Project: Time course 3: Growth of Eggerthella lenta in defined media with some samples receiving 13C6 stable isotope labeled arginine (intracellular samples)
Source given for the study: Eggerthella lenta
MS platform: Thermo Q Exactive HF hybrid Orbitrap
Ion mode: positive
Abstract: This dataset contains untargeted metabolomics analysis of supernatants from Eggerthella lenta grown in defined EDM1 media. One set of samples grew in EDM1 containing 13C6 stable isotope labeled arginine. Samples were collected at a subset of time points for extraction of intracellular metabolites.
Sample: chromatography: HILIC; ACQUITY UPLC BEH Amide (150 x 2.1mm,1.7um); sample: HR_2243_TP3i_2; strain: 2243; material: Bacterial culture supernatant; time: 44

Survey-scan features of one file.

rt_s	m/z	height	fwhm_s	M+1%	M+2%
13	214.0898	9.8e4	2	-	-
13	124.0871	6.0e4	3	-	-
63	464.7230	6.9e5	3	-	-
63	141.9518	6.9e5	3	-	-
63	116.9721	6.4e5	6	-	-
63	114.9565	5.8e5	7	-	-
63	274.2016	5.8e5	2	-	-
63	244.8673	5.4e5	4	-	-
63	98.9693	5.0e5	14	-	-
63	272.2587	4.9e5	3	-	-
63	182.9622	4.6e5	4	-	-
63	96.9720	4.2e5	8	-	-
63	248.8630	4.0e5	4	-	-
63	143.9629	4.0e5	8	-	-
63	366.7988	3.9e5	4	-	-
63	431.8242	3.4e5	7	-	-
63	96.9611	3.3e5	14	-	-
63	316.7974	3.0e5	4	-	-
63	300.8977	2.9e5	3	-	-
63	435.8202	2.9e5	13	-	-
63	117.9799	2.5e5	3	-	-
63	314.0147	2.5e5	7	-	-
63	141.9277	2.3e5	6	-	-
63	99.0806	1.9e5	3	-	-
63	123.1170	1.6e5	4	-	-
63	224.1861	5.5e5	3	-	-
63	111.9685	4.1e5	29	-	-
63	136.0759	3.8e5	3	-	-
63	115.9643	3.8e5	7	-	-
64	115.0682	7.1e5	2	-	-
64	214.0704	7.0e5	7	-	-
64	453.1678	5.9e5	2	-	-
64	108.0578	5.4e5	2	-	-
64	135.0807	4.9e5	2	-	-
64	242.2120	4.3e5	3	-	-
64	107.0857	3.8e5	3	-	-
64	107.0705	2.6e5	4	-	-
64	473.2655	2.5e5	2	-	-
64	154.9671	1.8e5	3	-	-
64	181.9933	1.8e5	13	-	-
64	141.9485	1.6e5	4	-	-
65	330.9160	7.5e5	14	-	-
65	211.1696	7.1e5	2	-	-
65	95.0857	6.6e5	5	-	-
65	291.8848	6.6e5	7	-	-
65	329.9186	6.2e5	14	-	-
65	193.1589	6.0e5	2	-	-
65	199.1334	5.6e5	2	-	-
65	590.4260	5.5e5	2	-	-
65	142.9914	5.1e5	7	-	-
65	105.0700	4.9e5	1	-	-
65	112.9560	4.9e5	14	-	-
65	138.0916	4.4e5	4	-	-
65	145.9795	4.2e5	13	-	-
65	370.3323	3.8e5	3	-	-
65	100.9569	3.7e5	6	-	-
65	88.9322	3.6e5	7	-	-
65	303.9045	3.5e5	6	-	-
65	105.0449	3.3e5	11	-	-
65	328.1210	3.3e5	2	-	-
65	192.1383	3.1e5	185	-	-
65	121.1013	2.8e5	4	-	-
65	224.1284	2.7e5	6	-	-
65	139.1120	2.4e5	6	-	-
65	390.7979	2.3e5	4	-	-
65	158.9725	2.3e5	7	-	-
65	113.0598	2.2e5	5	-	-
65	336.8032	1.9e5	2	-	-
65	454.3747	1.8e5	3	-	-
65	155.9745	1.5e5	3	-	-
65	159.0268	1.3e5	4	-	-
65	214.1089	6.5e5	8	-	-
65	141.9526	6.4e5	6	-	-
65	634.4478	6.3e5	2	-	-
65	670.4749	3.5e5	2	-	-
65	197.1540	2.9e5	3	-	-
65	181.1226	1.8e5	3	-	-
66	656.4593	7.3e5	3	56	-
66	714.5013	7.1e5	2	59	-
66	692.4879	6.3e5	2	-	-
66	246.1706	3.5e5	4	-	-
66	214.9738	2.4e5	6	-	-
67	832.5639	7.4e5	3	98	-
67	227.1644	6.8e5	2	-	-
67	470.3517	6.3e5	2	-	-
67	847.0821	6.2e5	2	-	-
67	854.5771	5.5e5	3	96	-
67	455.3460	5.3e5	2	-	-
67	794.5555	4.7e5	2	-	-
67	876.5906	4.6e5	2	-	-
67	183.1021	4.6e5	3	-	-
67	211.1333	4.0e5	4	-	-
67	268.2121	3.9e5	2	-	-
67	352.3215	3.8e5	2	-	-
67	772.5432	3.5e5	3	-	-
67	438.3789	3.5e5	6	-	-
67	750.5297	3.1e5	2	-	-
67	426.3242	2.7e5	3	-	-
67	419.3170	2.7e5	2	-	-
67	229.1440	2.5e5	2	-	-
